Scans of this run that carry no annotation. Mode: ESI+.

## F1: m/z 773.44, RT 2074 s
313.2603 9
314.2332 6
476.3307 4
571.5490 33
572.4585 100
573.4341 43
742.4689 96

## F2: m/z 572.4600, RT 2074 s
285.2137 13
286.3110 7
313.1628 100
314.2258 69
315.3215 9
341.3566 7
342.3817 4

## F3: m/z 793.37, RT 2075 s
333.2274 4
335.3132 5
592.4320 14
593.4444 76
730.7065 23
731.4211 100

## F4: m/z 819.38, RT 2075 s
333.2874 16
361.2946 7
617.3676 11
618.5410 16
619.4445 100
620.4092 8
756.4794 6
757.4341 6

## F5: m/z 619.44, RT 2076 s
171.0998 8
203.1127 13
215.1694 6
241.1708 15
269.2536 17
333.2578 100
335.3419 12
359.2419 9
360.3457 6
361.2916 43

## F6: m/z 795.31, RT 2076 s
309.2828 6
335.2173 4
337.2614 9
593.4151 27
594.6779 22
595.4562 100
731.3876 10
732.3903 18
733.4587 5

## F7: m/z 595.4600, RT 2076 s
203.1971 4
241.1842 6
269.0683 4
285.2486 7
307.2759 7
309.2671 39
335.2404 16
337.1840 100

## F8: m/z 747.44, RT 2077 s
545.5223 10
546.5674 22
547.4018 100
548.4171 21
714.4327 8
715.4146 4
716.5011 12

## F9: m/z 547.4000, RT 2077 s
161.1653 18
175.1857 18
217.0776 24
235.2206 39
239.0745 34
285.1643 25
286.2730 19
291.2512 38
313.3090 100
314.3591 19

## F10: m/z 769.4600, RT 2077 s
285.2116 9
567.5117 4
568.5575 19
569.3937 100
707.4242 17

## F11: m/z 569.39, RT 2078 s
199.0854 4
265.3109 5
285.2545 100
309.1863 34
311.3199 17
337.2891 8
339.3568 23

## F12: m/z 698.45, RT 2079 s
370.2103 39
371.3048 5
388.1786 49
389.2372 7
528.3227 76
529.4044 25
546.3402 56
547.4199 17
680.3987 100
681.5189 40

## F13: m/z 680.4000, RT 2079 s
236.0915 5
249.2059 7
352.2904 38
353.3689 9
370.1976 54
371.2595 12
528.3351 100
529.4767 31
546.3369 94
547.3979 36

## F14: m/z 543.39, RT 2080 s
171.0734 12
187.0907 7
199.2070 6
211.0845 5
213.1595 17
225.1111 6
239.1900 9
285.2495 44
287.2734 8
313.3026 100

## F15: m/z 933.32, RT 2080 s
299.0935 52
309.0542 44
343.0551 100
397.3696 58
441.0733 73
529.1477 47
695.2811 49
723.2546 86
845.2670 56
889.3586 82

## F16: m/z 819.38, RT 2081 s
333.1926 14
361.2946 6
617.3859 8
618.5905 24
619.4541 100
620.5328 7
756.4622 8
757.3947 4

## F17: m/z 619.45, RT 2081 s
201.2061 7
203.1516 9
213.1611 13
241.1779 12
269.2141 14
333.2473 100
334.2206 14
335.2574 10
360.2119 13
361.2371 37

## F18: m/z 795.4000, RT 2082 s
337.3448 8
593.5722 6
594.6105 23
595.4483 100
732.3481 17
733.3981 6

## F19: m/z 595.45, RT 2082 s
199.1258 5
241.2038 10
285.3166 5
307.2522 8
308.2122 5
309.2697 41
311.2907 4
335.2281 25
336.4040 8
337.3002 100

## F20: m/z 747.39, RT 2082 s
545.4223 16
546.4174 24
547.3931 100
548.3953 17
714.4434 14
715.4047 6
716.5107 12

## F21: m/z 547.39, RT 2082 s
161.0832 12
175.1028 26
217.1945 42
235.1646 26
239.1033 43
285.3158 30
286.2323 18
291.2505 16
313.2718 100
314.3170 13

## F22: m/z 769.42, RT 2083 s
285.2788 7
567.5180 5
568.5319 18
569.4057 100
706.4179 5
707.4622 17

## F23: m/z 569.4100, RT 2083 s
265.2035 5
285.1786 100
309.3098 28
311.1624 25
337.3017 10
338.3462 5
339.2758 20

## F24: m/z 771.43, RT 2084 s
313.2543 12
570.5576 19
571.4216 100

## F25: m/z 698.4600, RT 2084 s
370.2115 38
371.2844 7
388.2154 46
389.1876 8
528.3479 74
529.4190 26
546.3414 56
547.3434 17
680.4277 100
681.4080 44

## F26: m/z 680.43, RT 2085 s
249.1497 8
352.1861 27
353.2250 5
370.2881 48
371.4083 10
410.2797 5
528.3559 92
529.4344 24
546.3299 100
547.4089 35

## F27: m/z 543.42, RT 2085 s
157.0383 10
159.1483 6
171.0965 14
199.1124 8
213.2035 13
227.0899 7
238.9637 8
285.2020 39
287.2902 6
313.3019 100

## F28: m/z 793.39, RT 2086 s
305.2222 5
307.1804 6
333.1614 7
335.3199 6
591.3959 6
592.6649 27
593.4507 98
729.8718 6
730.6805 28
731.4310 100

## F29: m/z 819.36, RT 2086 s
333.1940 15
361.2166 5
617.3736 21
618.5131 24
619.3978 100
620.4756 5
756.4193 8
757.4870 6

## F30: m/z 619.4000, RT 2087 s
184.9713 7
199.1939 6
203.2092 8
241.1846 7
269.0885 18
333.1738 100
334.2709 12
335.2056 17
359.2945 7
361.1904 38

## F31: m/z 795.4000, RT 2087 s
337.2318 10
593.4608 6
594.6192 31
595.4508 100
731.3920 5
732.3918 19
733.5209 5

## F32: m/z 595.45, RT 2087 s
241.2003 5
307.1862 7
308.1495 5
309.1144 23
319.2302 5
333.2769 4
335.2494 20
336.2007 7
337.2202 100

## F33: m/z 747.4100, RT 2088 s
545.4565 28
546.5644 39
547.4526 100
548.5146 17
714.4120 22
715.4836 11
716.5335 13

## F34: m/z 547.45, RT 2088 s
160.9735 11
175.1211 13
217.0987 23
235.2050 24
239.0691 34
285.2437 23
286.2808 18
291.1979 36
313.2360 100
314.2981 46

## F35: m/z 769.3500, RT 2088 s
285.2802 7
567.4975 5
568.6797 24
569.4189 100
706.5525 6
707.4283 12

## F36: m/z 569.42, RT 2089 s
169.1380 6
171.1488 5
265.2912 7
267.2805 5
285.1873 100
309.2598 24
311.2180 30
337.2130 9
338.2452 5
339.3339 26

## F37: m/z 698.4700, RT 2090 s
370.2083 45
371.3231 7
388.2337 46
389.2675 7
528.3737 81
529.4839 24
546.3397 60
547.3702 21
680.4425 100
681.4864 48

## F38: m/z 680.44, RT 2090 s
249.1140 5
352.2474 32
353.3810 7
370.1528 58
371.2327 8
425.2038 8
528.3705 99
529.3505 23
546.3378 100
547.3282 29

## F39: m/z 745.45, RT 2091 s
543.4146 17
544.4140 58
545.3923 100
546.4927 23
714.4612 33

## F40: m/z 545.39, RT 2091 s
158.9912 8
161.1481 6
187.2105 9
215.2361 9
239.1488 8
285.2050 68
286.2621 12
289.2587 7
313.2540 100
314.3355 27

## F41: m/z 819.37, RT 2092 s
333.2265 16
359.2395 4
361.2902 5
617.3929 41
618.4082 26
619.4070 100
756.4581 9
757.5239 4

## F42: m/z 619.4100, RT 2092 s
171.1090 9
199.1825 8
203.1236 8
241.1875 9
269.1544 10
333.1765 100
334.2655 21
335.2673 21
359.1586 12
361.2431 45

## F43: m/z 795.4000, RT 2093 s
337.3122 9
593.3802 7
594.4313 24
595.3893 100
732.3929 15
733.4032 5

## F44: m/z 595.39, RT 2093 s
241.1507 6
308.2778 6
309.2482 18
335.1917 20
336.2312 8
337.2548 100

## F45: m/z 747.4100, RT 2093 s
545.3510 33
546.4190 34
547.3898 100
548.4985 15
714.4062 30
715.4492 14
716.5400 13

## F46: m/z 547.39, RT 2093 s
161.1332 16
216.1616 8
217.1547 24
235.1440 21
239.1497 27
285.2632 20
286.3083 27
311.3062 10
313.3561 100
314.3013 49

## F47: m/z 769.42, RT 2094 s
285.2603 8
567.4321 4
568.5441 20
569.4028 100
706.3680 5
707.4420 12

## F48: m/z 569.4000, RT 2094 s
211.0670 7
213.2137 6
217.2050 7
265.3131 7
285.2742 100
309.2478 35
310.2779 6
311.3008 40
337.1625 12
339.3472 35

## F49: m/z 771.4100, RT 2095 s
313.2351 11
569.3911 8
570.4177 22
571.4951 100

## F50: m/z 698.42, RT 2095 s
370.2110 40
388.2299 43
389.2912 8
528.3337 80
529.3217 24
535.3635 6
546.3686 67
547.3489 18
680.3839 100
681.4313 47

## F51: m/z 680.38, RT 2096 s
249.1517 16
352.2891 39
353.1926 5
370.2458 56
371.3160 14
425.3423 6
528.3499 100
529.4464 34
546.3416 99
547.4830 26

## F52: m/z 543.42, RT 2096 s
157.0784 11
158.9261 8
171.1045 13
185.0963 6
209.0267 5
213.2017 9
227.1677 9
239.1525 9
285.2466 35
313.2180 100

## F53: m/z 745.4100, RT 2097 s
543.4312 46
544.4091 66
545.4099 100
546.4586 13
714.4639 43

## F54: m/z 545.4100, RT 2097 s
159.1513 8
172.9558 6
211.1117 6
239.2567 10
285.2191 80
286.3390 12
287.1916 6
289.2308 7
313.2471 100
314.3148 42

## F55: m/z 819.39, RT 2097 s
333.2857 17
361.3766 4
617.4410 32
618.4234 34
619.4064 100
620.4626 5
756.4363 10
757.4576 4

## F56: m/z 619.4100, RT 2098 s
171.1173 13
213.1144 8
241.1944 19
269.2783 13
333.1821 100
334.3105 32
335.2563 14
359.2493 13
360.3455 24
361.2148 64

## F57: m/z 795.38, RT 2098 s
337.3059 8
593.4235 13
594.4223 33
595.4085 100
731.2843 4
732.3875 17
733.3938 6

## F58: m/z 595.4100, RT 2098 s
241.2117 7
307.2015 5
308.3279 4
309.3524 15
310.3639 4
333.1869 7
334.2040 7
335.2302 21
336.3374 14
337.2713 100

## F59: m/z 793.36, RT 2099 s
307.2509 4
333.3091 6
335.2932 9
591.3932 9
592.4670 23
593.4288 100
730.4274 14
731.3726 49

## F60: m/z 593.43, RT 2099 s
161.0523 7
241.2296 14
243.1558 17
305.1583 24
306.1415 22
307.2733 37
309.3049 36
333.2622 67
334.2346 14
335.2784 100

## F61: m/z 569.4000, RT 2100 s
175.0572 7
201.0117 8
243.2726 6
265.1876 7
285.2043 100
309.3070 35
310.6622 7
311.3228 38
337.2437 23
339.3320 37

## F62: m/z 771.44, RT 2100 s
313.2810 11
569.5760 9
570.6057 35
571.4354 100

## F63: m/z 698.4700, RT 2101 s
370.2067 44
371.2025 8
388.2433 41
528.3696 76
529.4180 19
535.2419 13
546.3526 69
547.3316 17
680.4639 100
681.5089 38

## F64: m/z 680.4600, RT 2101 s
249.1931 8
352.1932 33
353.2136 5
370.3003 50
371.2270 7
528.3558 79
529.4786 21
546.3828 100
547.4736 18

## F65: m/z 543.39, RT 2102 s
171.1493 9
173.1242 8
185.1324 12
198.9906 7
213.0237 13
227.1064 6
239.0651 6
285.2342 44
313.2640 100
314.2549 8

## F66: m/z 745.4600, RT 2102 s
543.4604 24
544.4138 76
545.3985 100
546.4443 18
714.4871 45

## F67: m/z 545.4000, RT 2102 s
159.0309 11
170.9303 10
173.1650 10
201.0847 8
215.1650 10
239.1019 7
285.1755 63
286.3220 15
313.2971 100
314.2726 47

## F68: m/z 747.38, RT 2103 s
543.4193 5
544.4754 11
545.4710 81
546.4777 54
547.4294 100
548.4016 6
714.4328 71
715.4178 30
716.5064 16

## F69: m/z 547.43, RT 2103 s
189.1629 12
216.0488 11
217.1200 15
235.1353 24
239.1149 24
285.1724 38
286.1248 49
291.2677 20
313.2456 100
314.3640 55

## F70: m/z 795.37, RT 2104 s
337.2762 10
593.3777 29
594.4267 45
595.4329 100
732.3994 14
733.4169 4

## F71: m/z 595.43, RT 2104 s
199.2126 5
241.1493 5
307.2606 9
309.3206 13
317.2396 4
333.2505 7
334.2634 9
335.1959 27
336.2037 13
337.3195 100

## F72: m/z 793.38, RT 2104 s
333.1942 7
335.2841 7
591.3182 5
592.3967 20
593.3870 100
730.5621 17
731.4473 36

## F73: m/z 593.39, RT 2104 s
173.1205 8
175.1125 6
241.1996 11
243.1855 18
305.2535 28
306.1990 22
307.1590 26
309.2119 22
333.2377 60
335.1845 100

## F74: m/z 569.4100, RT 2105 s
189.1961 11
213.0906 9
263.0488 7
285.1776 100
309.2349 41
311.1521 52
317.2391 7
319.1600 7
337.3488 16
339.3474 32

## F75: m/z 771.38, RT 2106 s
313.2707 12
569.4356 12
570.5387 50
571.4474 100

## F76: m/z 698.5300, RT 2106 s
370.2111 41
388.1991 41
389.2286 6
528.3712 65
529.3682 17
535.2404 13
546.3512 68
547.4617 18
680.4543 100
681.4595 37

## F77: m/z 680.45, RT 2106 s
249.0599 8
352.2900 29
353.2373 8
370.3101 47
528.3720 84
529.4009 24
546.3285 100
547.3499 34

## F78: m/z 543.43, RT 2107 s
159.1290 7
171.0785 9
173.0938 7
185.1649 6
213.1500 13
227.1179 9
231.1494 6
239.1086 9
285.2570 45
313.1953 100

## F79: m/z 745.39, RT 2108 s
201.0125 6
543.4329 100
544.4127 83
545.3863 86
546.4931 10
714.4761 35

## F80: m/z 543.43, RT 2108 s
171.0559 12
185.0080 5
187.2333 10
213.0970 6
214.1252 7
239.1245 8
285.2618 31
286.2247 14
313.3057 100
314.3253 43

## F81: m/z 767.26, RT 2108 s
567.3217 100
703.4960 7
704.4139 23
705.3984 23

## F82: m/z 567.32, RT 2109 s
171.1063 11
185.2142 10
198.9848 12
241.2886 10
263.3023 26
305.1187 18
307.2467 15
309.1732 80
319.1893 26
337.3059 100

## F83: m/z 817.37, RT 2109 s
333.1923 13
359.1862 7
615.3918 11
616.5021 9
617.4131 100
618.4739 4
753.3477 7
754.4642 20
755.4172 28

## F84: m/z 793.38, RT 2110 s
333.3085 6
335.2335 8
591.4752 8
592.4120 22
593.4412 100
730.4042 14
731.4726 28

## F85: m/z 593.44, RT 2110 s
185.1779 7
241.1934 15
243.2141 21
260.8610 7
305.1611 24
306.2749 19
307.3040 27
309.1699 30
333.3021 45
335.2743 100

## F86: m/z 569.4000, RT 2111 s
207.1351 10
265.3015 18
285.1975 100
309.2338 59
310.3665 14
311.2050 63
317.0812 10
337.1813 32
338.1875 18
339.3221 50

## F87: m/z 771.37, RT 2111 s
313.3336 11
569.5493 16
570.4853 44
571.4075 100

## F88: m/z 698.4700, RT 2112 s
370.1971 41
388.2347 35
389.2716 8
528.3241 65
529.3338 21
535.2245 10
546.3120 71
547.3530 24
680.4793 100
681.4967 40

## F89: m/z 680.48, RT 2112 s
249.2077 6
352.1911 35
353.2093 5
370.2697 41
371.2878 9
528.3383 75
529.4547 20
546.3392 100
547.3060 32

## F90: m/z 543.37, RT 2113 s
169.1275 10
171.1649 9
185.0593 9
213.0869 10
227.2193 8
239.0941 10
285.2431 34
286.8103 7
313.2329 100
314.1588 10

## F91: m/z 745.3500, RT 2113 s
543.3966 100
544.4293 53
545.3922 45
714.4428 18

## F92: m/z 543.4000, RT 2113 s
157.1060 6
161.0708 6
171.0438 9
185.1966 7
187.0150 6
213.1885 9
285.2580 35
287.2352 6
313.2667 100
314.3618 14

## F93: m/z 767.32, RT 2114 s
567.3379 100
703.5506 8
704.3679 27
705.4206 20

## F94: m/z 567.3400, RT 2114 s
163.0944 10
170.9753 13
175.1034 12
213.1156 13
263.1892 15
305.2585 18
307.3005 13
309.2842 78
319.2863 27
337.2915 100

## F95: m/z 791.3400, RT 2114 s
305.1445 15
333.3145 7
591.3734 100
728.4912 22
729.3939 50

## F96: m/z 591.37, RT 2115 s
171.1128 6
187.0253 5
241.0768 8
269.1627 11
305.2410 100
307.3435 5
333.2008 34

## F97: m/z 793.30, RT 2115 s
305.2641 7
333.2485 9
335.3146 8
591.3876 45
592.5621 36
593.4451 100
729.5722 5
730.5605 12
731.4868 15

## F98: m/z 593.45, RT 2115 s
173.0251 7
241.1252 8
243.1638 14
305.1384 22
306.1224 16
307.2017 20
309.2834 16
333.2073 42
334.3099 11
335.3026 100

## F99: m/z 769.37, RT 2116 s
567.5474 11
568.6127 47
569.4428 100
706.4044 6

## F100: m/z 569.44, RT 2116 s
213.0020 16
245.0959 14
285.1357 100
309.2421 65
310.2390 14
311.1519 47
319.2532 16
337.2836 32
338.2968 16
339.2912 50

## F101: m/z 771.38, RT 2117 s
313.3358 12
569.5828 24
570.5237 68
571.4234 100

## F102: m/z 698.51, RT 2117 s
370.2021 45
388.2166 37
389.3504 6
528.3253 65
529.4277 18
535.2761 10
546.3640 74
547.3452 20
680.4450 100
681.4409 41

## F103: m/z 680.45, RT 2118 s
236.0541 5
249.1322 5
352.2380 25
353.2696 5
370.2559 32
528.4330 68
529.4645 23
546.3481 100
547.3986 25

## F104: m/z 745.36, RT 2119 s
543.4117 100
544.4089 56
545.3868 40
714.4375 13

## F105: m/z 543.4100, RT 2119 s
156.8920 9
159.0270 7
171.0699 9
185.1071 7
199.0851 6
213.0728 12
239.0217 8
285.2310 40
313.2637 100
314.2968 15

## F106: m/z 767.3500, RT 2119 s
567.3408 100
703.3432 4
704.3439 27
705.4676 18

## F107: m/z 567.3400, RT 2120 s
161.0797 14
189.2014 13
199.2076 18
245.1976 19
263.2389 17
305.1625 20
307.3511 16
309.2769 90
319.1917 17
337.2758 100

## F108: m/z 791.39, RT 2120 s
305.2523 14
333.2917 7
591.3835 100
592.3904 9
728.4490 20
729.4998 40

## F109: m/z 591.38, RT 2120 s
171.1150 6
185.0981 7
187.1663 9
203.1668 6
213.0956 9
241.2236 13
269.3119 6
305.2032 100
333.1660 70
361.2102 7

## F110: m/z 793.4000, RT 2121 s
333.2297 7
335.2595 10
591.4258 10
592.4565 35
593.4095 100
730.3665 11
731.4667 15

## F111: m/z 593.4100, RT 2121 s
173.1405 9
241.2268 10
243.1725 12
305.1560 28
306.2238 18
307.2123 18
309.3206 8
333.1927 39
334.1633 16
335.2836 100

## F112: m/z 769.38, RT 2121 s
567.3848 15
568.5329 60
569.4252 100
706.3697 5
707.3947 4

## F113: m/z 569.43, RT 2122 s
187.1225 17
263.2488 25
265.3040 26
285.2391 94
309.1176 100
310.3002 35
311.2795 75
337.2458 56
338.2511 54
339.3477 75

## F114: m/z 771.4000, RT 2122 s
313.2767 8
568.5674 6
569.4207 24
570.4229 79
571.4189 100

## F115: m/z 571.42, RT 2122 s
161.0639 6
241.1653 6
285.1251 13
286.2499 5
309.1188 5
311.3471 14
312.2628 8
313.3226 100
339.3382 5
340.4231 5

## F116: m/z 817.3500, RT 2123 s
333.2209 16
359.2325 7
615.3669 20
616.5265 20
617.4221 100
753.6249 11
754.4162 21
755.3793 25

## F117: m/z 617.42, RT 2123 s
185.0868 10
201.1992 7
211.2025 8
212.8546 8
241.2200 15
243.2245 6
254.9267 5
267.1599 12
333.2037 100
359.2053 42

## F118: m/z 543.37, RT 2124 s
156.9529 7
160.9966 5
171.0990 9
185.1431 11
211.1362 5
213.1471 10
231.1097 5
239.1544 7
285.1776 39
313.2870 100

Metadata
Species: Ostreococcus marinus
Instrument: LTQ XL
Preparation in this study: Total lipid extracts of phytoplankton cultures analysed by LC-MS on an LTQ XL in positive ion mode.
Extract: total lipid extract
Method: LTQ XL, positive mode
Dataset: Eukaryotic marine phytoplankton cultures total lipid extracts positive mode
Keywords: intact polar lipids, eukaryotic marine phytoplankton, phytoplankton cultures, lipids
